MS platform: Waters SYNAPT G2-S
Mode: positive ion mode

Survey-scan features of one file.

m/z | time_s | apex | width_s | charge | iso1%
457.1664 | 64 | 8.5e3 | 21 | - | -
346.0411 | 64 | 4.6e3 | 30 | - | -
248.1124 | 64 | 3.7e3 | 30 | - | -
362.0135 | 64 | 3.0e3 | 25 | - | -
148.0605 | 64 | 2.8e3 | 16 | - | -
112.0514 | 64 | 2.8e3 | 30 | - | -
101.0602 | 64 | 2.1e3 | 26 | - | -
295.0987 | 64 | 1.8e3 | 21 | - | -
402.1252 | 68 | 6.7e3 | 16 | - | -
347.0238 | 68 | 6.1e3 | 35 | - | -
167.0917 | 68 | 3.4e3 | 38 | - | -
277.1017 | 68 | 3.1e3 | 21 | - | -
286.0844 | 68 | 3.0e3 | 21 | - | -
353.0905 | 68 | 2.7e3 | 21 | - | -
176.1279 | 68 | 2.4e3 | 30 | - | -
600.0484 | 68 | 2.3e3 | 21 | - | -
384.9800 | 68 | 1.8e3 | 26 | - | -
183.1125 | 68 | 1.8e3 | 17 | - | -
216.0975 | 68 | 1.5e3 | 25 | - | -
658.0516 | 68 | 1.3e3 | 17 | - | -
434.1155 | 68 | 1.3e3 | 17 | - | -
391.0259 | 68 | 1.1e3 | 21 | - | -
112.9563 | 68 | 1.0e3 | 17 | - | -
461.0007 | 68 | 8.9e2 | 21 | - | -
103.9560 | 68 | 8.4e2 | 21 | - | -
288.2016 | 72 | 6.1e3 | 21 | - | -
560.0754 | 72 | 5.6e3 | 29 | 1 | 30
402.0191 | 72 | 5.3e3 | 29 | - | -
717.1117 | 72 | 3.7e3 | 33 | - | -
169.0355 | 72 | 3.0e3 | 21 | - | -
158.0435 | 72 | 2.6e3 | 33 | - | -
304.1604 | 72 | 2.6e3 | 35 | - | -
711.1245 | 72 | 2.5e3 | 17 | - | -
133.0319 | 72 | 2.4e3 | 24 | - | -
718.0938 | 72 | 2.2e3 | 21 | - | -
642.0758 | 72 | 2.1e3 | 26 | - | -
135.0305 | 72 | 2.0e3 | 38 | - | -
744.0743 | 72 | 2.0e3 | 21 | - | -
739.0901 | 72 | 1.7e3 | 17 | - | -
369.0057 | 72 | 1.5e3 | 16 | - | -
363.0877 | 72 | 1.4e3 | 33 | - | -
150.0569 | 72 | 1.2e3 | 38 | - | -
338.1810 | 72 | 1.2e3 | 21 | - | -
424.0006 | 72 | 1.2e3 | 29 | - | -
620.0941 | 72 | 1.1e3 | 17 | - | -
287.1339 | 72 | 8.8e2 | 29 | - | -
444.0994 | 72 | 8.1e2 | 26 | - | -
644.0108 | 72 | 7.1e2 | 46 | - | -
404.1735 | 76 | 9.1e3 | 17 | - | -
234.9971 | 76 | 4.7e3 | 38 | - | -
401.9883 | 76 | 4.1e3 | 26 | - | -
406.1437 | 76 | 3.5e3 | 34 | - | -
491.1719 | 76 | 2.9e3 | 22 | - | -
696.1131 | 76 | 2.7e3 | 21 | - | -
832.3027 | 76 | 2.6e3 | 17 | - | -
198.9682 | 76 | 2.2e3 | 17 | - | -
241.0785 | 76 | 2.1e3 | 29 | - | -
562.0881 | 76 | 1.8e3 | 29 | - | -
180.0998 | 76 | 1.7e3 | 17 | - | -
375.0529 | 76 | 1.7e3 | 17 | - | -
120.0196 | 76 | 1.6e3 | 21 | - | -
341.9668 | 76 | 1.4e3 | 21 | - | -
174.9925 | 76 | 1.2e3 | 21 | - | -
191.9728 | 76 | 1.2e3 | 21 | - | -
122.0714 | 76 | 1.2e3 | 34 | - | -
367.1056 | 76 | 8.5e2 | 21 | - | -
392.0326 | 81 | 9.3e3 | 26 | - | -
333.1393 | 81 | 8.4e3 | 34 | 1 | 15
123.0439 | 81 | 7.9e3 | 24 | 1 | 12
364.0640 | 81 | 6.0e3 | 43 | - | -
360.1839 | 81 | 5.1e3 | 17 | - | -
371.1117 | 81 | 4.9e3 | 17 | - | -
584.0728 | 81 | 4.7e3 | 29 | - | -
582.0581 | 81 | 4.6e3 | 29 | - | -
118.0655 | 81 | 2.9e3 | 24 | - | -
524.0561 | 81 | 2.8e3 | 50 | - | -
276.0888 | 81 | 2.7e3 | 26 | - | -
150.0772 | 81 | 2.3e3 | 17 | - | -
408.0282 | 81 | 1.9e3 | 26 | - | -
357.2116 | 81 | 1.9e3 | 29 | - | -
204.0327 | 81 | 1.6e3 | 21 | - | -
498.9537 | 81 | 1.4e3 | 29 | - | -
119.0722 | 81 | 1.3e3 | 21 | - | -
121.0648 | 81 | 1.3e3 | 24 | - | -
306.0764 | 81 | 1.2e3 | 29 | - | -
174.0392 | 81 | 1.1e3 | 21 | - | -
848.2981 | 81 | 1.1e3 | 26 | - | -
646.0471 | 81 | 1.0e3 | 24 | - | -
622.0283 | 81 | 8.8e2 | 26 | - | -
196.0729 | 81 | 8.0e2 | 17 | - | -
165.0545 | 85 | 7.9e3 | 29 | 1 | 13
147.0442 | 85 | 7.1e3 | 29 | - | -
179.0674 | 85 | 4.7e3 | 21 | - | -
182.0809 | 85 | 3.9e3 | 29 | - | -
292.1167 | 85 | 3.7e3 | 43 | - | -
393.0173 | 85 | 3.6e3 | 26 | - | -
557.1408 | 85 | 3.5e3 | 38 | 1 | 42
175.0073 | 85 | 3.3e3 | 24 | - | -
149.0597 | 85 | 3.0e3 | 24 | - | -
294.0999 | 85 | 2.5e3 | 26 | - | -
188.0679 | 85 | 2.3e3 | 21 | - | -
131.0495 | 85 | 2.3e3 | 24 | - | -
481.9528 | 85 | 1.8e3 | 24 | - | -
670.2501 | 85 | 1.7e3 | 21 | - | -
268.0855 | 85 | 1.2e3 | 21 | - | -
107.0493 | 85 | 1.2e3 | 17 | - | -
428.1282 | 85 | 1.2e3 | 29 | - | -
328.1377 | 85 | 9.3e2 | 34 | - | -
255.1446 | 85 | 6.9e2 | 26 | - | -
161.0920 | 90 | 9.6e3 | 24 | - | -
210.0498 | 90 | 7.5e3 | 24 | - | -
215.1022 | 90 | 5.2e3 | 38 | - | -
462.0534 | 90 | 3.1e3 | 34 | - | -
668.0256 | 90 | 2.8e3 | 46 | 1 | 30
674.0285 | 90 | 2.2e3 | 26 | - | -
277.0480 | 90 | 1.3e3 | 24 | - | -
226.0234 | 90 | 1.3e3 | 17 | - | -
830.9858 | 90 | 1.2e3 | 17 | - | -
480.9456 | 90 | 1.2e3 | 33 | - | -
190.9871 | 90 | 8.8e2 | 17 | - | -
664.1129 | 93 | 8.8e3 | 38 | 1 | 32
428.0346 | 93 | 6.2e3 | 59 | - | -
630.0673 | 93 | 6.0e3 | 34 | 1 | 21
379.1194 | 93 | 4.1e3 | 29 | 1 | 18
442.9628 | 93 | 4.0e3 | 50 | - | -
646.0353 | 93 | 3.2e3 | 29 | - | -
212.0523 | 93 | 3.1e3 | 29 | - | -
626.9967 | 93 | 3.0e3 | 33 | - | -
226.0446 | 93 | 2.7e3 | 26 | - | -
333.0843 | 93 | 2.6e3 | 21 | - | -
589.0404 | 93 | 2.4e3 | 33 | - | -
450.0162 | 93 | 2.3e3 | 38 | - | -
744.0802 | 93 | 2.2e3 | 21 | - | -
204.0623 | 93 | 1.9e3 | 16 | - | -
605.0086 | 93 | 1.6e3 | 29 | - | -
197.0042 | 93 | 1.6e3 | 17 | - | -
468.0626 | 93 | 1.5e3 | 24 | - | -
619.9684 | 93 | 1.5e3 | 29 | - | -
353.1109 | 93 | 1.4e3 | 29 | - | -
236.9922 | 93 | 1.4e3 | 26 | - | -
405.0078 | 93 | 1.3e3 | 34 | - | -
444.0291 | 93 | 1.3e3 | 79 | - | -
677.1967 | 93 | 1.2e3 | 26 | 2 | 64
648.9788 | 93 | 1.1e3 | 26 | - | -
683.9929 | 93 | 1.1e3 | 29 | - | -
183.0737 | 93 | 9.8e2 | 21 | - | -
652.0486 | 97 | 9.1e3 | 29 | 1 | 16
446.0819 | 97 | 9.1e3 | 29 | 1 | 17
611.0228 | 97 | 8.5e3 | 29 | - | -
556.1349 | 97 | 6.8e3 | 34 | - | -
295.0586 | 97 | 4.2e3 | 34 | - | -
113.0349 | 97 | 3.7e3 | 29 | - | -
350.1190 | 97 | 3.4e3 | 38 | - | -
176.0655 | 97 | 3.3e3 | 21 | - | -
334.0955 | 97 | 3.3e3 | 26 | - | -
205.0638 | 97 | 2.9e3 | 21 | - | -
633.0032 | 97 | 2.6e3 | 24 | - | -
660.9987 | 97 | 2.5e3 | 24 | 1 | 66
369.2122 | 97 | 1.9e3 | 34 | - | -
448.9697 | 97 | 1.9e3 | 29 | - | -
242.0627 | 97 | 1.7e3 | 21 | - | -
636.2663 | 97 | 1.7e3 | 29 | - | -
259.0382 | 97 | 1.7e3 | 29 | - | -
216.0538 | 97 | 1.5e3 | 29 | - | -
541.1705 | 97 | 1.4e3 | 26 | - | -
264.1226 | 97 | 1.3e3 | 33 | - | -
395.0942 | 97 | 1.2e3 | 17 | - | -
300.1997 | 97 | 9.8e2 | 34 | - | -
328.0552 | 97 | 9.6e2 | 43 | - | -
150.9813 | 97 | 8.4e2 | 21 | - | -
327.1245 | 97 | 8.3e2 | 29 | - | -
328.0890 | 102 | 6.8e3 | 29 | - | -
106.0290 | 102 | 6.5e3 | 17 | - | -
578.1168 | 102 | 3.9e3 | 24 | - | -
189.0752 | 102 | 3.3e3 | 34 | - | -
289.0403 | 102 | 3.0e3 | 26 | - | -
542.0643 | 102 | 2.9e3 | 43 | - | -
427.0939 | 102 | 2.7e3 | 33 | - | -
564.0474 | 102 | 2.6e3 | 33 | - | -
329.0273 | 102 | 2.4e3 | 26 | - | -
298.0511 | 102 | 2.1e3 | 41 | - | -
135.0167 | 102 | 1.7e3 | 22 | - | -
124.0391 | 102 | 1.3e3 | 21 | - | -
680.1998 | 102 | 1.3e3 | 43 | 2 | 93
155.0316 | 102 | 1.2e3 | 22 | - | -
761.2247 | 102 | 1.1e3 | 62 | - | -
238.9742 | 102 | 1.1e3 | 26 | - | -
360.1837 | 105 | 8.4e3 | 24 | - | -
342.0712 | 105 | 4.6e3 | 29 | - | -
358.0453 | 105 | 3.5e3 | 22 | - | -
282.1407 | 105 | 2.3e3 | 26 | - | -
674.0709 | 105 | 1.9e3 | 38 | - | -
710.0257 | 105 | 1.2e3 | 41 | - | -
308.1135 | 105 | 1.1e3 | 21 | - | -
697.0428 | 105 | 9.8e2 | 29 | - | -
677.1886 | 105 | 8.6e2 | 29 | - | -
695.0701 | 110 | 7.1e3 | 43 | - | -
326.1220 | 110 | 5.7e3 | 33 | - | -
215.1383 | 110 | 3.6e3 | 29 | - | -
696.0638 | 110 | 3.4e3 | 22 | - | -
348.1683 | 110 | 3.4e3 | 46 | - | -
204.1336 | 110 | 3.2e3 | 36 | - | -
705.0261 | 110 | 2.6e3 | 38 | - | -
522.0675 | 110 | 2.3e3 | 41 | - | -
704.0245 | 110 | 2.1e3 | 24 | - | -
191.0479 | 110 | 2.1e3 | 46 | - | -
253.1168 | 110 | 2.0e3 | 26 | - | -
617.1260 | 110 | 1.9e3 | 34 | - | -
698.0545 | 110 | 1.4e3 | 29 | - | -
286.0479 | 110 | 1.3e3 | 29 | - | -
679.0598 | 110 | 1.1e3 | 29 | - | -
201.0302 | 110 | 9.1e2 | 36 | - | -
138.0556 | 110 | 8.4e2 | 21 | - | -
227.1387 | 114 | 3.3e3 | 26 | - | -
613.1170 | 114 | 2.2e3 | 29 | 1 | 49
278.0644 | 114 | 2.0e3 | 21 | - | -
294.1436 | 114 | 1.8e3 | 29 | - | -
665.0789 | 114 | 1.7e3 | 34 | - | -
614.2608 | 114 | 1.4e3 | 24 | - | -
255.1433 | 114 | 9.6e2 | 21 | - | -
276.5656 | 119 | 7.8e3 | 29 | 2 | 21
238.0500 | 119 | 7.4e3 | 33 | 2 | 19
209.0043 | 119 | 6.5e3 | 29 | - | -
261.0533 | 119 | 5.9e3 | 33 | 2 | 29
671.0721 | 119 | 4.7e3 | 33 | 1 | 37
213.1230 | 119 | 3.4e3 | 33 | - | -
340.0612 | 119 | 2.6e3 | 34 | - | -
675.0648 | 119 | 2.4e3 | 29 | 1 | 47
680.5674 | 119 | 2.2e3 | 26 | 2 | 75
360.0602 | 119 | 2.0e3 | 17 | - | -
145.0609 | 119 | 2.0e3 | 29 | - | -
664.0779 | 119 | 2.0e3 | 29 | - | -
102.0552 | 119 | 1.8e3 | 33 | - | -
414.2680 | 119 | 1.6e3 | 21 | - | -
193.0635 | 119 | 1.5e3 | 21 | - | -
294.5395 | 119 | 1.3e3 | 33 | - | -
500.2433 | 119 | 1.3e3 | 43 | - | -
346.0366 | 119 | 1.3e3 | 62 | - | -
710.0358 | 119 | 1.3e3 | 51 | - | -
712.0265 | 119 | 1.1e3 | 29 | - | -
707.0207 | 119 | 1.0e3 | 34 | - | -
635.1763 | 119 | 1.0e3 | 17 | - | -
247.0566 | 119 | 1.0e3 | 29 | - | -
655.0929 | 119 | 9.9e2 | 21 | - | -
713.0427 | 119 | 9.2e2 | 33 | - | -
289.0171 | 119 | 8.9e2 | 38 | - | -
186.5377 | 119 | 8.6e2 | 17 | - | -
808.0079 | 119 | 8.1e2 | 17 | - | -
318.0722 | 122 | 9.0e3 | 24 | 2 | 22
466.1037 | 122 | 8.5e3 | 33 | 1 | 17
211.0202 | 122 | 6.9e3 | 33 | - | -
308.5826 | 122 | 6.2e3 | 33 | - | -
421.0824 | 122 | 5.9e3 | 34 | 1 | 23
288.0641 | 122 | 5.1e3 | 29 | - | -
245.0582 | 122 | 5.0e3 | 29 | - | -
224.0532 | 122 | 5.0e3 | 33 | - | -
467.0887 | 122 | 4.9e3 | 29 | 1 | 31
199.0710 | 122 | 4.8e3 | 33 | - | -
265.0298 | 122 | 4.6e3 | 33 | - | -
261.5345 | 122 | 4.0e3 | 33 | 2 | 35
233.0585 | 122 | 3.9e3 | 33 | - | -
550.1243 | 122 | 3.8e3 | 53 | 1 | 29
237.1340 | 122 | 3.7e3 | 21 | - | -
267.5546 | 122 | 3.4e3 | 29 | - | -
142.0499 | 122 | 3.1e3 | 29 | - | -
344.0879 | 122 | 3.1e3 | 29 | - | -
711.0404 | 122 | 2.8e3 | 43 | - | -
162.0220 | 122 | 2.8e3 | 33 | - | -
140.0162 | 122 | 2.8e3 | 33 | - | -
298.0756 | 122 | 2.8e3 | 29 | - | -
243.5604 | 122 | 2.7e3 | 26 | - | -
185.0381 | 122 | 2.5e3 | 33 | - | -
613.1952 | 122 | 2.5e3 | 21 | - | -
319.0661 | 122 | 2.5e3 | 38 | - | -
378.0085 | 122 | 2.5e3 | 29 | - | -
605.0502 | 122 | 2.5e3 | 38 | - | -
322.1053 | 122 | 2.4e3 | 21 | - | -
672.5842 | 122 | 2.1e3 | 29 | 1 | 47
260.5610 | 122 | 2.1e3 | 29 | - | -
211.0708 | 122 | 2.0e3 | 33 | - | -
693.0541 | 122 | 1.9e3 | 33 | - | -
215.5400 | 122 | 1.9e3 | 26 | - | -
181.0609 | 122 | 1.9e3 | 29 | - | -
336.0385 | 122 | 1.9e3 | 29 | - | -
658.5870 | 122 | 1.8e3 | 26 | 2 | 119
475.0962 | 122 | 1.8e3 | 21 | - | -
362.0061 | 122 | 1.8e3 | 41 | - | -
256.0919 | 122 | 1.7e3 | 29 | - | -
330.0707 | 122 | 1.7e3 | 21 | - | -
345.0281 | 122 | 1.7e3 | 38 | - | -
176.0377 | 122 | 1.6e3 | 21 | - | -
170.0269 | 122 | 1.6e3 | 34 | - | -
274.1019 | 122 | 1.6e3 | 29 | - | -
697.0609 | 122 | 1.6e3 | 33 | - | -
664.0657 | 122 | 1.5e3 | 38 | - | -
219.5593 | 122 | 1.5e3 | 21 | - | -
713.0356 | 122 | 1.4e3 | 38 | - | -
339.0545 | 122 | 1.4e3 | 38 | - | -
662.0742 | 122 | 1.4e3 | 24 | - | -
266.5605 | 122 | 1.2e3 | 21 | - | -
520.1133 | 122 | 1.1e3 | 16 | - | -
249.1336 | 122 | 1.1e3 | 34 | - | -
614.3313 | 122 | 1.1e3 | 29 | - | -
630.0740 | 122 | 9.9e2 | 55 | - | -
322.0529 | 122 | 9.7e2 | 58 | - | -
689.5518 | 122 | 9.4e2 | 21 | - | -
303.5443 | 122 | 9.3e2 | 26 | - | -
758.2169 | 122 | 8.9e2 | 70 | - | -
150.0545 | 122 | 8.7e2 | 36 | - | -
328.0485 | 122 | 8.5e2 | 29 | - | -
165.0654 | 122 | 8.0e2 | 50 | - | -
310.1749 | 122 | 7.8e2 | 55 | - | -
215.0492 | 122 | 7.1e2 | 24 | - | -
350.1790 | 126 | 6.5e3 | 21 | - | -
334.0415 | 126 | 5.3e3 | 34 | 2 | 29
670.0782 | 126 | 4.3e3 | 33 | - | -
278.1310 | 126 | 4.3e3 | 21 | - | -
292.2004 | 126 | 3.6e3 | 16 | - | -
335.0412 | 126 | 3.4e3 | 29 | 2 | 25
402.1265 | 126 | 2.8e3 | 29 | - | -
659.0960 | 126 | 2.6e3 | 38 | 1 | 38
173.1285 | 126 | 2.6e3 | 24 | - | -
142.0323 | 126 | 2.6e3 | 29 | - | -
353.0151 | 126 | 2.1e3 | 38 | - | -
361.0019 | 126 | 2.0e3 | 29 | - | -
684.0710 | 126 | 1.9e3 | 26 | - | -
696.0756 | 126 | 1.9e3 | 26 | 1 | 61
614.2903 | 126 | 1.9e3 | 26 | - | -
617.2966 | 126 | 1.8e3 | 24 | - | -
670.1756 | 126 | 1.7e3 | 26 | - | -
302.5248 | 126 | 1.6e3 | 33 | - | -
337.0613 | 126 | 1.6e3 | 26 | - | -
131.0451 | 126 | 1.6e3 | 26 | - | -
477.0660 | 126 | 1.5e3 | 29 | - | -
317.0498 | 126 | 1.4e3 | 29 | - | -
297.5439 | 126 | 1.4e3 | 29 | - | -
241.1539 | 126 | 1.4e3 | 66 | - | -
338.0417 | 126 | 1.4e3 | 24 | - | -
317.5429 | 126 | 1.2e3 | 24 | - | -
683.5740 | 126 | 1.2e3 | 33 | - | -
287.5446 | 126 | 1.1e3 | 24 | - | -
212.1274 | 126 | 1.0e3 | 33 | - | -
614.3804 | 126 | 9.4e2 | 26 | - | -
278.5720 | 126 | 8.9e2 | 34 | - | -
288.5396 | 126 | 8.2e2 | 26 | - | -
538.0336 | 126 | 8.1e2 | 21 | - | -
298.9764 | 126 | 7.3e2 | 24 | - | -
175.1187 | 126 | 7.1e2 | 24 | - | -
230.1382 | 131 | 6.9e3 | 33 | 1 | 11
455.0881 | 131 | 4.5e3 | 29 | 1 | 19
701.0819 | 131 | 4.0e3 | 21 | 1 | 25
366.1275 | 131 | 3.5e3 | 17 | - | -
332.1088 | 131 | 2.7e3 | 17 | - | -
717.0513 | 131 | 2.3e3 | 38 | - | -
173.0804 | 131 | 1.9e3 | 63 | - | -
596.0737 | 131 | 1.4e3 | 38 | - | -
727.0106 | 131 | 1.0e3 | 34 | - | -
733.0235 | 131 | 9.0e2 | 43 | - | -
692.1587 | 131 | 8.6e2 | 21 | - | -
480.9464 | 131 | 6.7e2 | 38 | - | -
122.0240 | 135 | 2.3e3 | 17 | - | -
132.1021 | 135 | 1.9e3 | 33 | - | -
477.0720 | 135 | 1.9e3 | 21 | - | -
159.1127 | 135 | 1.8e3 | 17 | - | -
294.1544 | 135 | 1.4e3 | 33 | - | -
301.0739 | 135 | 1.2e3 | 67 | - | -
309.0402 | 135 | 1.1e3 | 26 | - | -
128.0706 | 135 | 6.2e2 | 21 | - | -
296.0650 | 140 | 4.9e3 | 34 | - | -
798.1923 | 140 | 4.9e3 | 29 | 1 | 45
777.2082 | 140 | 4.2e3 | 34 | 1 | 26
388.1078 | 140 | 3.2e3 | 29 | - | -
574.0916 | 140 | 2.4e3 | 38 | - | -
163.0611 | 140 | 1.5e3 | 17 | - | -
136.9313 | 140 | 1.4e3 | 63 | - | -
193.9299 | 140 | 8.9e2 | 37 | - | -
164.9297 | 140 | 8.8e2 | 29 | - | -
367.1089 | 140 | 8.6e2 | 25 | - | -
337.5740 | 140 | 7.0e2 | 17 | - | -
671.1962 | 140 | 7.0e2 | 29 | - | -
158.9965 | 140 | 4.3e2 | 29 | - | -
203.0801 | 140 | 4.2e2 | 29 | - | -
218.1383 | 143 | 9.3e3 | 29 | 1 | 11
136.0396 | 143 | 5.9e3 | 25 | - | -
314.5807 | 143 | 2.4e3 | 24 | - | -
842.2519 | 143 | 2.1e3 | 36 | 2 | 58
841.1543 | 143 | 2.1e3 | 25 | - | -
167.1178 | 143 | 1.8e3 | 62 | - | -
154.0498 | 143 | 1.6e3 | 25 | - | -
159.0656 | 143 | 1.2e3 | 33 | - | -
398.0755 | 143 | 1.2e3 | 29 | - | -
332.5816 | 143 | 1.1e3 | 25 | - | -
407.0812 | 143 | 9.8e2 | 21 | - | -
466.0125 | 143 | 8.8e2 | 29 | - | -
257.1464 | 143 | 8.7e2 | 29 | - | -
169.9859 | 143 | 8.4e2 | 25 | - | -
171.1492 | 143 | 7.0e2 | 50 | - | -
833.2496 | 143 | 6.7e2 | 24 | - | -
175.0478 | 148 | 4.0e3 | 25 | - | -
347.0884 | 148 | 3.3e3 | 33 | - | -
